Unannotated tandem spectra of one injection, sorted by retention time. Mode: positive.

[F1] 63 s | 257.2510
[89.055,339]
[93.070,373]
[95.085,373]
[101.100,339]
[103.076,1000]
[104.076,373]
[108.087,322]
[109.099,373]
[113.065,424]
[117.091,305]
[124.119,322]
[131.107,305]
[135.078,356]
[135.115,627]
[136.118,373]
[139.147,373]
[145.122,356]
[153.126,542]
[157.120,322]
[164.154,373]
[168.144,322]
[178.169,322]
[183.099,441]
[193.194,322]
[200.201,441]
[201.183,712]
[203.189,339]
[205.183,356]
[212.210,339]
[213.920,356]
[214.202,322]
[214.924,322]
[219.203,627]
[233.069,339]
[237.232,339]
[240.084,441]

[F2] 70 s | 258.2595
[89.061,404]
[93.071,289]
[95.087,325]
[97.102,193]
[101.058,351]
[103.075,1000]
[109.102,430]
[111.083,193]
[111.117,202]
[112.090,202]
[117.092,360]
[121.099,456]
[123.116,193]
[125.096,491]
[131.109,281]
[135.115,360]
[136.120,219]
[139.110,605]
[145.120,325]
[154.135,202]
[155.109,219]
[164.151,219]
[168.957,193]
[171.169,281]
[173.156,570]
[174.159,246]
[177.161,439]
[178.166,210]
[187.168,693]
[191.170,246]
[195.208,193]
[201.186,263]
[233.203,219]
[237.221,342]
[243.227,193]
[256.261,263]

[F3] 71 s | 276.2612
[99.083,70]
[167.107,64]
[189.092,47]
[195.911,64]
[200.161,64]
[218.986,53]
[246.978,56]
[257.248,1000]
[257.961,61]
[258.250,320]
[276.259,81]

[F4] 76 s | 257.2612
[89.061,221]
[91.053,212]
[95.086,298]
[97.065,192]
[103.075,1000]
[107.085,192]
[109.102,221]
[111.116,375]
[117.092,712]
[121.102,231]
[123.120,231]
[125.095,529]
[125.131,298]
[128.075,231]
[129.094,202]
[131.108,481]
[135.116,327]
[137.017,221]
[139.110,385]
[145.121,741]
[149.131,192]
[159.137,385]
[163.150,337]
[167.146,394]
[169.172,202]
[170.927,202]
[171.138,250]
[173.153,337]
[187.169,375]
[191.160,529]
[203.937,192]
[214.930,202]
[215.205,269]
[231.024,221]
[233.209,308]
[237.222,269]

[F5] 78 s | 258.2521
[89.061,281]
[97.101,450]
[103.074,551]
[110.101,236]
[111.080,427]
[111.121,427]
[113.058,258]
[117.093,551]
[118.098,292]
[121.103,337]
[124.118,258]
[125.095,1000]
[125.131,247]
[129.092,371]
[131.107,236]
[135.118,483]
[139.114,281]
[143.104,360]
[145.125,495]
[149.121,450]
[159.138,798]
[163.148,416]
[166.170,258]
[167.107,236]
[167.138,360]
[173.154,427]
[177.160,236]
[187.026,326]
[187.170,371]
[195.108,258]
[201.191,258]
[205.181,640]
[208.029,247]
[219.210,719]
[233.214,371]
[258.250,551]

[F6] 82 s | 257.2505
[89.070,176]
[93.071,176]
[95.084,389]
[101.097,185]
[103.076,1000]
[105.031,213]
[105.066,204]
[107.085,204]
[109.102,213]
[117.007,185]
[117.091,445]
[121.103,194]
[125.096,343]
[135.118,296]
[137.133,306]
[139.108,185]
[145.122,278]
[149.133,435]
[151.033,185]
[157.119,194]
[161.099,204]
[167.146,194]
[171.137,213]
[173.154,194]
[177.158,343]
[181.148,204]
[185.011,185]
[187.170,324]
[191.164,185]
[195.178,213]
[215.190,204]
[219.210,555]
[220.217,241]
[225.056,194]
[237.224,333]
[239.160,213]

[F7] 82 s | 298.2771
[95.091,52]
[103.072,45]
[109.100,94]
[117.090,141]
[123.117,97]
[127.152,69]
[145.123,57]
[153.128,42]
[154.128,64]
[159.144,47]
[173.154,126]
[177.082,52]
[177.130,57]
[191.171,49]
[198.892,49]
[201.220,47]
[215.198,54]
[219.209,52]
[236.915,54]
[237.219,42]
[239.239,198]
[240.242,82]
[241.248,52]
[257.247,1000]
[258.251,153]
[259.248,42]
[263.234,62]
[270.981,47]
[275.219,49]
[275.259,599]
[275.292,49]
[276.263,129]
[279.235,42]
[279.271,49]
[289.279,74]

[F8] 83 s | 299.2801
[95.087,65]
[99.082,57]
[99.118,57]
[107.081,52]
[109.102,122]
[111.078,52]
[117.089,52]
[123.129,52]
[125.093,42]
[135.117,85]
[137.139,45]
[139.113,60]
[145.121,62]
[149.137,45]
[153.124,35]
[159.021,52]
[159.143,60]
[173.153,115]
[194.189,50]
[196.178,55]
[201.183,60]
[207.135,50]
[221.225,107]
[232.925,45]
[239.236,374]
[240.233,42]
[257.195,47]
[257.247,1000]
[258.251,269]
[259.250,42]
[271.239,50]
[275.257,591]
[276.259,115]
[289.274,85]
[297.230,47]

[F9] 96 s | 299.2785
[89.059,89]
[95.086,55]
[97.106,52]
[103.074,50]
[107.087,63]
[115.080,55]
[117.096,65]
[123.118,259]
[125.096,113]
[129.049,63]
[131.108,60]
[135.122,58]
[137.129,52]
[151.146,47]
[157.121,52]
[163.101,63]
[163.147,50]
[177.162,89]
[192.007,55]
[215.201,55]
[233.212,55]
[237.219,47]
[239.237,314]
[239.915,58]
[240.240,73]
[241.150,47]
[241.247,55]
[255.232,60]
[257.186,76]
[257.247,1000]
[258.250,262]
[274.873,58]
[275.257,513]
[276.264,76]
[283.173,50]
[297.118,52]

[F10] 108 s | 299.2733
[95.084,61]
[103.078,53]
[108.091,75]
[109.102,81]
[117.091,64]
[123.114,45]
[129.087,53]
[137.136,92]
[143.106,64]
[145.123,70]
[161.132,64]
[170.945,61]
[173.149,53]
[177.167,56]
[191.167,59]
[197.232,56]
[205.159,67]
[221.224,67]
[223.124,53]
[231.058,56]
[235.268,56]
[237.223,59]
[238.225,64]
[239.237,134]
[241.151,39]
[257.247,1000]
[258.251,231]
[259.255,61]
[275.031,53]
[275.256,373]
[275.305,56]
[276.160,56]
[276.254,50]
[289.267,53]

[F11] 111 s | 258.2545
[97.067,356]
[99.081,441]
[103.075,898]
[107.084,322]
[109.099,695]
[111.078,322]
[111.117,305]
[117.092,1000]
[118.094,322]
[122.103,373]
[125.096,322]
[125.132,356]
[129.056,424]
[135.116,356]
[139.113,695]
[153.125,322]
[157.121,373]
[160.151,441]
[167.145,339]
[177.164,322]
[178.123,339]
[181.153,407]
[187.166,457]
[191.159,322]
[191.181,339]
[206.100,356]
[215.201,542]
[220.214,356]
[222.122,322]
[223.212,322]
[232.929,322]
[239.148,322]
[243.196,356]
[243.233,356]
[249.066,390]
[256.265,491]

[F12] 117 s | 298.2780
[89.059,41]
[91.062,39]
[93.071,41]
[109.103,82]
[111.082,49]
[123.120,43]
[125.100,39]
[125.129,103]
[127.835,41]
[127.886,37]
[131.103,41]
[139.115,47]
[139.145,49]
[153.029,47]
[156.186,41]
[161.996,43]
[165.164,49]
[167.144,62]
[171.099,39]
[205.178,64]
[215.198,39]
[219.018,37]
[219.210,43]
[221.223,35]
[239.239,195]
[240.242,64]
[241.191,39]
[257.183,39]
[257.248,1000]
[258.251,198]
[259.259,39]
[261.226,39]
[275.259,356]
[276.260,58]
[277.265,45]
[279.192,43]

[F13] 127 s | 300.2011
[93.067,53]
[95.084,112]
[103.072,59]
[109.101,56]
[111.113,53]
[113.094,67]
[122.037,101]
[127.149,53]
[133.087,132]
[136.931,59]
[137.059,258]
[145.032,59]
[155.178,62]
[159.138,70]
[160.046,87]
[181.159,64]
[187.169,76]
[206.049,56]
[211.172,56]
[221.222,78]
[224.040,59]
[239.142,73]
[239.235,235]
[240.090,64]
[249.076,87]
[257.247,1000]
[258.252,249]
[259.254,157]
[268.073,56]
[271.040,56]
[275.257,622]
[276.260,101]
[281.199,59]
[283.175,227]
[284.170,62]
[298.244,59]

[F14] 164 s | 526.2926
[125.062,175]
[135.081,243]
[139.042,223]
[151.097,233]
[175.080,223]
[181.049,350]
[182.056,204]
[185.079,175]
[185.114,194]
[199.060,175]
[267.154,417]
[281.102,184]
[281.138,136]
[303.121,184]
[313.084,194]
[325.081,252]
[328.845,214]
[328.993,184]
[337.120,233]
[343.104,155]
[349.141,194]
[471.007,204]
[483.232,204]
[523.204,204]
[523.251,146]
[523.705,214]
[526.289,1000]

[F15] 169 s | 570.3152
[167.076,259]
[182.053,235]
[206.095,272]
[221.077,235]
[245.069,247]
[249.110,593]
[343.086,235]
[359.077,296]
[361.156,235]
[402.166,259]
[412.083,259]
[510.166,247]
[548.488,259]
[570.310,1000]

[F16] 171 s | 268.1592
[105.074,229]
[109.094,229]
[119.046,202]
[148.018,174]
[177.164,183]
[181.083,312]
[185.111,257]
[191.104,183]
[197.087,239]
[209.120,211]
[229.218,248]
[233.157,174]
[236.114,202]
[241.080,183]
[249.159,174]
[250.148,239]
[251.119,578]
[266.148,275]
[266.246,229]
[268.161,1000]

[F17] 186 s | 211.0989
[95.055,85]
[105.034,553]
[106.039,117]
[115.054,76]
[121.059,61]
[125.131,64]
[125.989,56]
[133.091,61]
[135.120,58]
[146.104,61]
[148.874,58]
[148.976,61]
[149.060,1000]
[149.089,50]
[150.062,170]
[163.116,67]
[169.037,67]
[172.091,70]
[190.992,56]
[191.110,56]
[193.086,44]
[193.193,56]
[194.131,58]
[200.082,126]
[209.148,61]

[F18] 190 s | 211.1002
[95.048,43]
[99.987,45]
[105.033,384]
[106.038,50]
[109.065,75]
[121.098,52]
[126.101,45]
[127.076,55]
[130.063,45]
[137.096,48]
[149.060,1000]
[150.062,239]
[164.118,50]
[175.153,45]
[195.126,52]

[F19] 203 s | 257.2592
[97.105,759]
[103.076,793]
[113.061,793]
[124.073,690]
[124.088,793]
[125.093,655]
[128.010,690]
[134.990,655]
[139.110,931]
[146.126,655]
[149.065,621]
[163.134,690]
[167.181,931]
[179.035,759]
[187.148,655]
[201.187,483]
[205.175,586]
[209.186,655]
[215.207,759]
[219.145,690]
[238.070,655]
[239.148,690]
[240.151,448]
[241.101,655]
[241.149,690]
[255.110,724]
[255.220,1000]
[255.728,655]

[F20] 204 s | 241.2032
[96.089,80]
[97.101,84]
[109.097,84]
[113.059,80]
[115.979,96]
[121.101,80]
[123.117,116]
[125.138,80]
[149.094,88]
[151.153,189]
[173.136,92]
[181.089,76]
[193.160,80]
[195.130,76]
[199.099,137]
[205.193,76]
[221.047,76]
[223.133,84]
[224.132,76]
[225.094,80]
[225.157,88]
[229.067,76]
[235.146,88]
[239.043,92]
[239.147,68]
[239.241,108]
[241.203,1000]

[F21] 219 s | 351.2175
[99.079,72]
[168.983,89]
[183.101,65]
[202.854,72]
[211.134,45]
[217.078,69]
[235.122,65]
[235.165,69]
[247.128,65]
[297.100,72]
[303.197,65]
[311.044,69]
[320.085,72]
[349.155,69]
[349.198,113]
[351.214,1000]

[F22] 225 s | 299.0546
[99.082,62]
[103.076,74]
[107.081,62]
[125.093,74]
[133.103,65]
[134.103,71]
[137.131,62]
[139.110,62]
[140.019,62]
[143.113,62]
[155.112,62]
[158.977,276]
[160.972,148]
[167.139,71]
[172.994,68]
[178.099,71]
[191.192,62]
[195.055,62]
[200.006,71]
[200.985,113]
[202.987,122]
[205.045,65]
[221.227,65]
[223.071,98]
[239.239,92]
[241.160,122]
[253.953,62]
[257.249,522]
[258.251,258]
[271.072,65]
[275.259,231]
[281.175,65]
[283.189,68]
[297.055,730]
[297.236,89]
[299.052,1000]

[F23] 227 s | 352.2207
[105.070,552]
[107.085,658]
[140.106,552]
[214.126,526]
[217.042,526]
[251.164,500]
[255.203,526]
[295.103,395]
[301.182,579]
[313.211,684]
[315.191,579]
[318.174,552]
[350.199,658]
[352.221,1000]

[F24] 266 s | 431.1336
[99.027,35]
[125.102,40]
[127.040,35]
[144.066,44]
[163.078,34]
[183.063,40]
[189.090,54]
[191.077,40]
[211.021,37]
[227.071,34]
[230.058,34]
[231.064,40]
[233.120,135]
[234.118,61]
[280.142,38]
[287.054,167]
[288.061,37]
[319.207,38]
[323.152,67]
[324.167,41]
[325.034,49]
[339.045,49]
[340.055,49]
[343.043,81]
[344.046,43]
[357.062,75]
[371.034,57]
[386.060,38]
[395.276,57]
[396.754,35]
[401.091,70]
[411.292,35]
[413.153,34]
[420.052,34]
[429.244,64]
[431.133,1000]

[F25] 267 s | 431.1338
[117.070,57]
[134.993,62]
[135.078,47]
[157.099,47]
[157.124,50]
[167.037,52]
[171.036,52]
[197.115,50]
[207.138,47]
[221.136,75]
[226.149,47]
[227.125,52]
[233.122,177]
[235.116,87]
[255.095,52]
[273.109,52]
[284.080,50]
[287.055,119]
[311.177,52]
[312.174,62]
[313.071,60]
[323.170,75]
[327.052,52]
[329.067,77]
[340.049,99]
[343.043,67]
[360.265,52]
[373.106,65]
[386.061,52]
[401.023,52]
[401.086,55]
[415.237,80]
[416.122,55]
[429.244,87]
[429.382,57]
[431.134,1000]

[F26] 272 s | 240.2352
[105.036,48]
[109.102,44]
[123.117,38]
[133.096,51]
[163.075,154]
[179.000,42]
[183.171,30]
[184.173,38]
[185.030,40]
[192.021,40]
[198.995,40]
[227.035,40]
[240.233,1000]

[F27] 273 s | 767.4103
[96.853,54]
[105.076,65]
[126.051,124]
[129.067,62]
[192.138,54]
[203.023,54]
[236.098,54]
[240.231,290]
[241.235,54]
[262.214,54]
[291.181,54]
[295.085,62]
[297.186,54]
[302.121,93]
[307.267,99]
[308.279,127]
[330.993,54]
[343.304,54]
[362.268,59]
[363.222,54]
[365.134,51]
[365.276,1000]
[366.277,200]
[367.201,70]
[367.274,37]
[424.947,65]
[425.133,96]
[426.130,85]
[442.118,56]
[479.284,56]
[560.303,54]
[575.321,56]
[587.854,70]
[707.382,62]
[764.749,59]

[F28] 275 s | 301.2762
[105.072,32]
[192.109,43]
[195.097,32]
[205.000,37]
[207.100,70]
[221.189,43]
[239.839,34]
[240.232,1000]
[241.235,269]
[242.235,61]
[245.081,26]
[257.259,39]
[258.252,41]
[259.258,27]
[261.071,39]
[263.205,34]
[276.264,34]
[283.263,39]
[285.283,73]
[299.246,34]

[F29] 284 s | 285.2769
[93.069,288]
[103.073,466]
[113.065,343]
[117.093,288]
[125.133,260]
[149.132,260]
[159.140,288]
[171.140,356]
[177.167,301]
[199.077,315]
[200.212,315]
[201.188,288]
[207.214,288]
[226.086,274]
[227.139,288]
[231.172,288]
[235.128,301]
[238.159,301]
[240.233,260]
[243.230,288]
[258.060,288]
[265.248,260]
[267.203,315]
[268.186,288]
[283.165,178]
[285.281,1000]

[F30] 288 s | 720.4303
[106.089,75]
[133.087,72]
[145.096,75]
[154.983,69]
[190.122,66]
[209.163,69]
[267.165,66]
[269.190,66]
[270.279,239]
[285.113,66]
[288.290,938]
[289.290,203]
[291.150,66]
[298.177,79]
[339.054,69]
[358.215,75]
[367.227,69]
[385.096,118]
[386.098,79]
[391.241,69]
[403.101,305]
[404.102,190]
[416.250,92]
[417.108,89]
[426.884,72]
[433.149,1000]
[433.387,79]
[434.153,157]
[435.161,108]
[455.133,141]
[470.951,92]
[622.311,72]
[670.408,69]
[697.534,79]
[717.385,79]
[718.405,121]

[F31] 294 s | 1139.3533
[365.064,229]
[366.063,112]
[367.064,63]
[373.129,46]
[379.826,61]
[380.088,288]
[380.287,46]
[381.091,159]
[395.048,41]
[395.110,1000]
[395.308,39]
[396.115,332]
[396.180,51]
[397.123,76]
[398.078,46]
[413.117,81]
[455.190,49]
[519.055,46]
[618.641,46]
[665.444,63]
[716.289,46]
[767.131,46]
[767.236,571]
[767.919,46]
[768.234,329]
[769.242,98]
[770.228,46]
[836.647,49]
[1032.787,49]

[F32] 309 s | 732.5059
[109.098,66]
[124.998,60]
[177.057,107]
[203.110,66]
[254.289,47]
[258.162,79]
[282.277,157]
[300.285,47]
[316.320,795]
[317.324,141]
[318.300,1000]
[318.351,82]
[319.302,208]
[322.176,60]
[338.391,79]
[362.253,63]
[393.313,53]
[416.226,60]
[437.194,173]
[438.192,66]
[454.151,66]
[469.248,72]
[503.153,60]
[516.585,60]
[601.356,60]
[718.509,63]
[729.654,63]

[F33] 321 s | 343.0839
[105.034,893]
[136.994,65]
[149.060,1000]
[150.062,224]
[150.985,81]
[168.995,118]
[176.997,78]
[208.970,63]
[212.987,104]
[220.991,55]
[226.978,86]
[227.131,57]
[230.997,120]
[239.000,172]
[245.001,65]
[257.014,65]
[261.017,60]
[265.014,149]
[266.017,99]
[267.021,149]
[269.023,86]
[270.016,68]
[283.028,219]
[284.030,57]
[285.028,159]
[287.018,167]
[298.139,63]
[298.309,86]
[299.319,94]
[311.212,91]
[325.198,76]
[339.109,57]
[341.084,243]
[341.118,89]
[341.292,71]
[343.084,770]

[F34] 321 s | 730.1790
[105.032,274]
[117.070,86]
[122.101,63]
[123.080,99]
[149.059,191]
[150.061,139]
[161.996,69]
[167.086,66]
[179.003,83]
[181.014,63]
[197.011,83]
[198.018,66]
[215.021,119]
[233.035,63]
[251.129,63]
[261.100,63]
[284.071,116]
[289.098,63]
[291.042,76]
[312.036,63]
[327.050,63]
[337.103,89]
[345.077,112]
[385.223,63]
[395.187,69]
[415.722,66]
[416.063,456]
[417.064,125]
[419.196,73]
[420.072,106]
[434.073,1000]
[435.080,294]
[436.078,76]
[438.058,79]
[538.333,76]
[730.182,129]

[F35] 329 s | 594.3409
[107.072,72]
[118.079,72]
[155.183,69]
[165.087,76]
[173.997,69]
[200.130,83]
[237.123,83]
[258.237,72]
[275.196,83]
[280.229,62]
[335.125,55]
[337.104,1000]
[337.227,55]
[337.251,135]
[338.106,272]
[339.096,62]
[343.881,65]
[372.687,69]
[440.234,72]
[486.151,76]
[543.351,48]
[559.360,65]
[575.333,69]
[577.371,65]
[591.291,65]
[591.625,76]

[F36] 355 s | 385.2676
[107.041,45]
[111.042,51]
[127.076,39]
[133.087,49]
[138.091,158]
[153.163,39]
[155.067,43]
[196.093,313]
[197.053,41]
[210.205,41]
[213.085,41]
[233.120,45]
[237.172,43]
[287.154,41]
[322.308,49]
[323.312,45]
[356.200,39]
[364.200,41]
[383.361,35]
[385.266,1000]

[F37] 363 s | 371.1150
[102.093,74]
[105.034,1000]
[163.075,595]
[164.077,77]
[165.983,70]
[166.991,74]
[178.997,120]
[191.013,70]
[209.148,74]
[211.177,74]
[233.005,81]
[234.985,70]
[238.997,74]
[252.138,74]
[263.002,74]
[279.238,70]
[293.046,74]
[310.307,102]
[311.058,113]
[353.280,70]
[355.208,74]
[359.050,70]
[368.042,70]
[368.146,102]
[368.245,70]
[369.111,102]
[371.115,532]

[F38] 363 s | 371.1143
[91.055,42]
[105.033,1000]
[114.131,47]
[123.082,60]
[150.987,44]
[157.985,56]
[163.076,625]
[164.081,178]
[170.994,49]
[177.092,44]
[194.104,49]
[202.978,44]
[215.017,44]
[221.035,42]
[229.133,42]
[241.175,51]
[280.076,53]
[283.261,162]
[293.029,71]
[295.211,42]
[309.098,140]
[311.071,49]
[313.057,67]
[317.012,49]
[333.185,49]
[353.265,49]
[368.149,58]
[368.355,62]
[371.114,482]

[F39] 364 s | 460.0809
[105.032,215]
[108.048,99]
[109.052,99]
[118.092,87]
[119.070,83]
[119.109,87]
[135.080,231]
[145.065,87]
[146.066,91]
[147.079,178]
[155.047,83]
[163.075,269]
[164.076,91]
[167.989,87]
[173.095,141]
[191.108,1000]
[192.113,219]
[209.114,153]
[209.992,91]
[217.986,103]
[222.151,95]
[225.088,99]
[234.105,99]
[235.113,91]
[239.972,116]
[253.231,95]
[263.112,103]
[309.206,203]
[310.058,136]
[319.175,87]
[323.168,141]
[328.059,186]
[338.051,103]
[344.095,99]
[414.078,174]
[441.224,87]

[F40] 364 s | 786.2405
[99.078,88]
[105.034,260]
[151.109,92]
[160.990,84]
[163.073,121]
[164.082,88]
[179.005,88]
[197.010,130]
[215.019,63]
[219.012,88]
[227.199,88]
[322.055,63]
[340.066,109]
[365.135,88]
[399.111,79]
[441.291,79]
[443.871,88]
[444.098,515]
[445.097,96]
[446.100,54]
[461.190,96]
[461.273,59]
[462.106,1000]
[463.121,105]
[463.246,79]
[466.107,75]
[486.967,96]
[516.237,109]
[609.305,79]
[744.400,88]
[786.235,96]

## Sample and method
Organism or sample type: Homo sapiens
MS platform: maXis
Run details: material: skin swab
Data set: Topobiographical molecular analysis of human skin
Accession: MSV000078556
